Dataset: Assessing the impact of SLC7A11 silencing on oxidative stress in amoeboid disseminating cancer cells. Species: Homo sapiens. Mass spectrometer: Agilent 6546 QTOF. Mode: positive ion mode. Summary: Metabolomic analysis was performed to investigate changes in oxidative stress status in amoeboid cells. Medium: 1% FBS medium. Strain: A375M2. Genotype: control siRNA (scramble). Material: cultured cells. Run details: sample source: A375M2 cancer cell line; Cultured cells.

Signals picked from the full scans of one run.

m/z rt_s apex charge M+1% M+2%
1121.796 715 1.0e4 - - -
1120.257 715 1.0e4 - - -
1200.282 715 1.0e4 - - -
1203.355 715 9.6e3 - - -
1123.123 715 9.4e3 - - -
1201.706 715 9.3e3 - - -
1204.632 715 9.1e3 - - -
1203.489 715 8.7e3 - - -
1051.554 715 8.4e3 - - -
1200.129 715 8.3e3 2 87 -
1120.127 715 8.2e3 - - -
1120.527 715 8.1e3 1 76 -
988.643 715 7.7e3 - - -
1122.063 715 7.6e3 1 108 -
1121.659 715 7.5e3 - - -
1201.919 715 7.5e3 - - -
1050.433 716 1.3e4 - - -
1050.371 716 1.2e4 - - -
1121.858 716 9.5e3 - - -
1050.247 716 9.4e3 - - -
1052.990 716 8.9e3 - - -
1123.390 716 8.9e3 1 57 -
1121.732 716 8.8e3 - - -
345.186 716 8.8e3 - - -
1201.851 716 8.8e3 - - -
1201.997 716 7.7e3 - - -
1050.621 716 7.5e3 - - -
1050.562 716 7.4e3 - - -
1051.740 717 1.2e4 - - -
1051.812 717 8.0e3 1 83 -
279.119 720 1.1e4 - - -
389.212 725 9.9e3 - - -
331.207 731 2.7e4 1 17 -
922.002 731 8.2e3 - - -
433.237 732 9.4e3 - - -
477.263 738 8.4e3 - - -
229.139 744 4.0e4 1 16 -
273.165 758 1.1e4 - - -
1277.912 758 1.1e4 - - -
1278.040 758 8.5e3 - - -
1136.144 759 9.7e3 - - -
1022.436 760 7.6e3 2 67 -
1022.537 761 1.3e4 - - -
1277.795 761 9.5e3 - - -
196.916 761 8.9e3 - - -
1022.640 761 8.0e3 - - -
1135.822 762 8.8e3 - - -
1136.153 763 9.0e3 - - -
1022.444 764 7.7e3 - - -
1280.671 764 7.6e3 - - -
1155.594 764 7.4e3 - - -
385.144 772 2.4e4 1 20 -
196.916 784 8.7e3 - - -
389.248 791 1.8e4 1 32 -
214.926 795 1.3e4 - - -
196.916 799 8.8e3 - - -
221.188 802 8.1e3 - - -
315.175 809 1.0e4 - - -
214.926 816 1.1e4 - - -
493.013 818 1.2e4 - - -
333.249 823 2.6e4 1 21 -
196.915 823 8.9e3 - - -
266.171 830 2.8e4 - - -
471.217 830 1.2e4 - - -
450.808 832 8.5e3 - - -
214.926 841 1.2e4 - - -
186.220 843 8.6e3 - - -
447.290 850 2.2e4 - - -
326.867 851 7.5e3 - - -
589.450 861 1.6e4 1 33 -
242.283 862 3.9e4 1 22 -
497.340 867 7.9e3 - - -
496.337 873 2.1e4 - - -
337.197 873 1.3e4 - - -
214.927 873 9.6e3 - - -
518.319 874 1.3e4 - - -
406.200 881 1.4e5 1 28 4
212.117 881 1.4e4 1 15 -
279.155 891 1.2e4 1 21 -
274.272 892 1.5e4 - - -
257.135 893 2.1e5 1 16 3
313.356 893 2.6e4 1 30 -
213.145 893 9.4e3 - - -
355.367 894 3.7e5 1 26 3
338.340 894 4.4e4 1 26 -
301.283 894 1.1e4 - - -
240.230 895 1.0e4 - - -
320.329 895 7.5e3 1 32 -
230.247 897 8.2e3 - - -
431.196 899 8.3e3 - - -
339.372 904 1.5e6 1 28 4
322.345 904 2.3e5 1 26 4
249.220 906 3.9e4 - - -
505.332 907 3.4e4 1 27 8
343.293 907 1.2e4 1 32 -
548.337 907 7.6e3 1 41 -
214.927 911 9.0e3 - - -
353.387 918 1.2e4 1 30 24
250.176 919 9.6e3 - - -
200.236 922 8.4e3 - - -
214.927 925 8.0e3 - - -
301.074 928 1.8e4 1 23 -
332.330 929 1.0e4 1 23 -
320.202 930 1.3e4 - - -
214.252 938 5.0e4 1 19 -
367.134 942 9.3e3 - - -
230.247 944 3.0e4 1 20 -
387.320 948 1.1e4 1 34 -
228.268 948 8.0e3 - - -
214.927 949 7.6e3 - - -
228.242 950 1.5e4 - - -
354.335 954 7.8e3 - - -
102.091 959 1.5e4 - - -
244.226 959 8.2e3 - - -
158.153 960 7.6e4 1 10 -
272.257 960 1.4e4 1 24 -
563.374 961 1.2e4 1 39 13
296.182 962 9.7e3 - - -
273.108 964 3.0e4 1 14 -
225.147 966 1.1e5 1 17 3
247.129 966 6.9e4 1 15 -
277.251 966 2.8e4 - - -
103.955 966 1.3e4 - - -
524.294 968 8.6e3 - - -
546.278 968 8.1e3 1 38 -
326.377 969 2.5e4 1 25 -
341.387 969 1.3e4 1 31 -
271.187 977 1.4e4 1 16 -
663.462 978 8.5e3 1 29 -
242.916 981 1.3e4 - - -
340.356 981 1.0e4 - - -
302.303 981 8.6e3 1 31 -
522.353 982 1.7e4 1 41 -
339.153 984 2.6e4 1 16 -
277.179 985 1.8e4 1 20 -
262.142 985 9.5e3 - - -
544.335 986 1.4e4 - - -
253.263 988 5.4e4 1 18 -
489.301 996 1.0e4 1 38 -
270.314 998 4.3e4 1 23 -
340.356 999 1.6e4 - - -
342.372 999 1.0e4 1 35 -
287.084 1002 6.7e4 1 13 13
104.106 1002 7.6e3 - - -
619.436 1003 1.1e4 - - -
299.182 1005 9.7e3 - - -
350.985 1010 7.6e3 - - -
333.166 1011 6.9e5 1 17 3
311.184 1011 1.1e5 1 18 4
355.147 1011 6.8e4 1 21 7
255.121 1011 6.1e4 1 15 -
237.111 1011 4.6e4 1 17 -
209.116 1011 3.9e4 1 16 -
643.342 1011 1.9e4 1 37 -
349.137 1011 1.3e4 1 25 16
293.173 1011 9.1e3 1 26 -
293.068 1011 7.8e3 - - -
665.324 1011 7.6e3 1 38 -
531.384 1012 9.5e3 - - -
331.150 1012 8.6e3 - - -
153.054 1012 8.0e3 - - -
264.898 1014 1.1e4 - - -
342.372 1015 1.4e4 1 33 -
524.369 1015 1.2e4 - - -
569.380 1015 7.8e3 - - -
290.283 1015 7.7e3 - - -
339.336 1016 2.9e5 1 25 3
575.411 1017 1.4e4 - - -
340.355 1019 2.4e4 1 26 -
374.325 1019 1.3e4 1 25 -
277.176 1021 1.1e4 1 29 -
546.350 1021 1.0e4 - - -
365.312 1022 1.7e4 1 26 -
343.330 1022 8.5e3 1 34 -
393.307 1022 8.4e3 1 36 -
268.263 1023 8.1e3 - - -
371.324 1024 1.1e4 1 34 -
304.299 1026 3.2e6 1 25 3
212.236 1026 1.7e5 1 19 -
242.283 1026 4.8e4 1 23 -
258.278 1029 1.6e4 1 21 -
590.454 1029 8.2e3 1 39 -
319.057 1031 2.1e4 1 16 17
412.319 1033 5.4e4 1 30 6
315.155 1033 1.3e4 1 26 -
265.179 1033 1.0e4 - - -
256.299 1035 7.6e3 - - -
342.372 1036 2.2e4 1 27 -
487.358 1036 1.7e4 - - -
437.191 1036 1.1e4 - - -
391.328 1040 9.5e3 1 42 -
340.356 1043 2.3e4 1 31 -
443.332 1043 1.8e4 - - -
256.262 1044 9.9e3 - - -
399.306 1047 1.4e4 - - -
339.153 1047 1.0e4 1 20 -
453.171 1049 4.2e4 1 29 8
355.280 1049 1.1e4 - - -
623.315 1049 8.2e3 - - -
323.145 1049 7.5e3 - - -
